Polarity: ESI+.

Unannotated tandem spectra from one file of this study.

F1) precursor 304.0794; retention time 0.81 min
304.079|100.0
185.093|20.3
286.140|15.1
113.060|9.6
114.056|8.1
141.101|6.4
58.052|6.3
208.884|6.2

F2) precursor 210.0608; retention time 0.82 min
210.061|100.0
206.066|1.6

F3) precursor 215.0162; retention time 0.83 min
215.016|100.0

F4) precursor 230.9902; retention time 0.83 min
230.990|100.0

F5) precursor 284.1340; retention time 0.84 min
284.134|100.0

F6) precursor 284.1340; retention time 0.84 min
96.834|100.0
73.560|41.2
139.039|39.5
140.158|36.1
71.261|32.6

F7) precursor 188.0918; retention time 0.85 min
188.092|100.0

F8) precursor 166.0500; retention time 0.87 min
166.050|100.0
163.060|16.3

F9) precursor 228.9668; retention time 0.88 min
228.967|100.0
226.972|4.1

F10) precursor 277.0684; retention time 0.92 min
277.068|100.0

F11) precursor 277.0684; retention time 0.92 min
277.068|100.0
143.002|60.2
123.897|28.6
138.835|28.6
272.321|27.1

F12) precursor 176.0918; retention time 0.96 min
176.092|100.0
